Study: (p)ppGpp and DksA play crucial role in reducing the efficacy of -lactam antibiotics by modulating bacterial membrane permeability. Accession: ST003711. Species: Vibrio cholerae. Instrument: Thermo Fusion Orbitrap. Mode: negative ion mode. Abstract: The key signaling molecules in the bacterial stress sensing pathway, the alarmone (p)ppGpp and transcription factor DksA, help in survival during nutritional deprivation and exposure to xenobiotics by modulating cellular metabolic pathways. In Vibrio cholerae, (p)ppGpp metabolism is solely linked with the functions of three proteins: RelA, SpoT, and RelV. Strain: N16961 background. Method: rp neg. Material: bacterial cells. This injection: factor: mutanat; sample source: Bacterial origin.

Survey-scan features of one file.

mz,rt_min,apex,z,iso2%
218.9888,11.66,1.4e4,-,-
255.0263,11.66,1.3e4,-,-
336.9934,11.66,1.2e4,-,-
418.9961,11.66,1.1e4,-,-
319.0026,11.66,1.1e4,-,-
190.9937,11.66,1.1e4,-,-
91.0134,11.66,1.1e4,-,-
451.0386,11.66,9.8e3,-,-
350.9885,11.66,9.5e3,-,-
188.9980,11.66,8.8e3,-,-
354.9835,11.66,7.8e3,-,-
545.0050,11.66,5.5e3,-,-
265.0107,11.66,5.4e3,-,-
577.2763,11.69,2.9e4,-,-
130.9835,11.69,2.7e4,-,-
180.9893,11.69,2.0e4,-,-
192.9894,11.69,1.6e4,-,-
102.9318,11.69,1.1e4,-,-
386.9901,11.69,1.0e4,-,-
288.9918,11.69,1.0e4,-,-
145.9235,11.69,8.6e3,-,-
379.0006,11.69,8.5e3,-,-
142.9924,11.69,7.6e3,-,-
274.9961,11.69,7.5e3,-,-
348.9931,11.69,7.2e3,-,-
133.0080,11.69,7.0e3,-,-
204.9894,11.69,6.3e3,-,-
746.4527,11.72,3.1e4,1,28
733.5029,11.72,2.6e4,1,-
326.9885,11.72,2.6e4,-,-
773.4711,11.72,1.6e4,1,-
337.0294,11.72,1.4e4,-,-
702.4722,11.72,1.1e4,-,-
212.9792,11.72,1.1e4,-,-
790.4203,11.72,1.0e4,-,-
500.9993,11.72,8.3e3,-,-
257.0056,11.72,8.2e3,-,-
431.0327,11.72,7.2e3,-,-
394.9949,11.72,6.9e3,-,-
785.4594,11.72,6.8e3,-,-
672.4696,11.72,6.4e3,-,-
447.0275,11.72,6.0e3,-,-
220.9843,11.72,5.1e3,-,-
813.4903,11.75,3.1e4,1,-
886.4383,11.75,2.8e4,1,-
852.4992,11.75,1.4e4,-,-
892.4549,11.75,1.2e4,-,-
730.5395,11.75,1.2e4,-,-
118.9267,11.75,1.0e4,-,-
816.5092,11.75,8.9e3,-,-
379.1563,11.78,2.7e4,-,-
114.9339,11.78,1.8e4,-,-
691.5130,11.78,1.7e4,-,-
159.0074,11.78,1.5e4,-,-
441.1268,11.78,1.0e4,-,-
451.0022,11.78,1.0e4,-,-
914.4696,11.78,9.6e3,-,-
159.0661,11.78,6.6e3,-,-
810.5271,11.78,5.9e3,-,-
391.2257,11.78,5.8e3,-,-
117.9285,11.81,3.9e4,-,-
144.9917,11.81,3.9e4,-,-
99.9256,11.81,3.6e4,-,-
846.4823,11.81,2.1e4,1,-
168.9893,11.81,1.9e4,-,-
82.9540,11.81,1.8e4,-,-
735.4825,11.81,1.3e4,1,-
272.9806,11.81,1.1e4,-,-
396.1465,11.81,9.9e3,-,-
410.1623,11.81,8.7e3,-,-
202.9937,11.81,8.0e3,-,-
113.9261,11.84,3.8e4,-,-
178.9489,11.84,3.4e4,-,-
671.4663,11.84,2.1e4,-,-
148.9496,11.84,1.8e4,-,-
173.9261,11.84,1.8e4,-,-
170.8708,11.84,1.6e4,-,-
129.9362,11.84,1.5e4,-,-
815.5068,11.84,1.4e4,-,-
132.9424,11.84,1.3e4,-,-
90.9927,11.84,1.2e4,-,-
875.4614,11.84,1.2e4,-,-
222.9836,11.84,1.2e4,-,-
260.9023,11.84,1.0e4,-,-
322.8870,11.84,9.7e3,-,-
150.9987,11.84,9.4e3,-,-
954.4254,11.84,9.2e3,-,-
211.9181,11.84,8.3e3,-,-
387.1147,11.84,8.2e3,-,-
779.5193,11.84,7.5e3,-,-
244.9479,11.84,6.6e3,-,-
128.8779,11.84,6.3e3,-,-
787.4743,11.84,6.3e3,-,-
150.9467,11.84,6.1e3,-,-
502.8597,11.87,2.8e4,-,-
176.8259,11.87,2.7e4,-,-
434.8722,11.87,2.5e4,-,-
164.8361,11.87,2.1e4,-,-
469.2843,11.87,1.9e4,-,-
328.8808,11.87,1.8e4,-,-
302.8994,11.87,1.5e4,-,-
365.1407,11.87,1.2e4,-,-
278.9079,11.87,1.1e4,-,-
243.8900,11.87,1.1e4,-,-
144.9039,11.87,1.1e4,-,-
455.1425,11.87,9.8e3,-,-
126.8809,11.87,9.8e3,-,-
279.8667,11.87,9.2e3,-,-
136.9322,11.87,7.8e3,-,-
797.4382,11.87,7.4e3,-,-
447.1439,11.87,7.0e3,-,-
394.1752,11.87,6.3e3,-,-
157.0505,11.87,5.7e3,-,-
294.8854,11.90,3.2e4,-,-
570.8472,11.90,3.0e4,-,-
362.8727,11.90,2.4e4,-,-
356.9241,11.90,2.4e4,-,-
498.8479,11.90,1.9e4,-,-
218.9824,11.90,1.6e4,-,-
486.8819,11.90,1.5e4,-,-
873.4909,11.90,1.3e4,-,-
233.8612,11.90,1.3e4,-,-
308.9071,11.90,1.2e4,-,-
554.8695,11.90,1.1e4,-,-
388.8747,11.90,9.7e3,-,-
418.8946,11.90,9.4e3,-,-
296.8824,11.90,9.4e3,-,-
447.8505,11.90,9.1e3,-,-
201.8893,11.90,8.2e3,-,-
136.8916,11.90,7.4e3,-,-
156.8954,11.90,5.4e3,-,-
195.9533,11.90,4.7e3,-,-
389.8918,11.93,3.0e4,-,-
138.8708,11.93,2.5e4,-,-
430.8603,11.93,2.4e4,-,-
176.9603,11.93,2.1e4,-,-
638.8347,11.93,1.9e4,-,-
305.9267,11.93,1.8e4,-,-
799.4541,11.93,1.6e4,1,-
176.9521,11.93,1.2e4,-,-
172.8679,11.93,1.1e4,-,-
163.8973,11.93,1.1e4,-,-
276.9240,11.93,1.1e4,-,-
330.8777,11.93,1.0e4,-,-
519.8498,11.93,1.0e4,-,-
154.8984,11.93,9.4e3,-,-
235.8583,11.93,9.3e3,-,-
268.9072,11.93,9.2e3,-,-
207.8368,11.93,8.9e3,-,-
432.8573,11.93,8.3e3,-,-
899.5067,11.93,8.1e3,-,-
311.8756,11.93,7.6e3,-,-
390.8742,11.93,7.5e3,-,-
222.8860,11.93,5.6e3,-,-
181.9174,11.96,3.0e4,-,-
138.8691,11.96,2.5e4,-,-
182.8588,11.96,2.4e4,-,-
457.8793,11.96,2.3e4,-,-
525.8667,11.96,1.9e4,-,-
182.8609,11.96,1.9e4,-,-
199.8489,11.96,1.8e4,-,-
234.9119,11.96,1.8e4,-,-
140.8678,11.96,1.6e4,-,-
216.9372,11.96,1.4e4,-,-
184.8579,11.96,1.3e4,-,-
338.8941,11.96,1.3e4,-,-
358.8610,11.96,9.1e3,-,-
560.8180,11.96,8.2e3,-,-
587.8374,11.96,8.2e3,-,-
515.8379,11.96,8.0e3,-,-
218.9344,11.96,8.0e3,-,-
464.8557,11.96,7.7e3,-,-
318.8519,11.96,7.7e3,-,-
260.9164,11.96,7.2e3,-,-
414.8827,11.96,6.6e3,-,-
379.8630,11.96,6.3e3,-,-
473.8527,11.96,6.0e3,-,-
424.9115,11.99,2.0e4,-,-
871.4755,11.99,2.0e4,1,-
243.9563,11.99,2.0e4,-,-
188.8938,11.99,1.9e4,-,-
190.8908,11.99,1.7e4,-,-
317.8925,11.99,1.6e4,-,-
202.9184,11.99,1.6e4,-,-
321.2107,11.99,1.3e4,-,-
110.9428,11.99,1.3e4,-,-
167.9317,11.99,1.2e4,-,-
201.8481,11.99,1.1e4,-,-
406.8813,11.99,9.7e3,-,-
286.9700,11.99,8.6e3,-,-
119.9074,11.99,8.2e3,-,-
258.8784,11.99,8.1e3,-,-
320.8490,11.99,7.9e3,-,-
360.8581,11.99,6.9e3,-,-
541.8402,11.99,6.9e3,-,-
655.8249,11.99,6.5e3,-,-
328.8898,11.99,6.1e3,-,-
146.9875,11.99,5.3e3,-,-
463.8962,12.02,2.6e4,-,-
249.9051,12.02,1.6e4,-,-
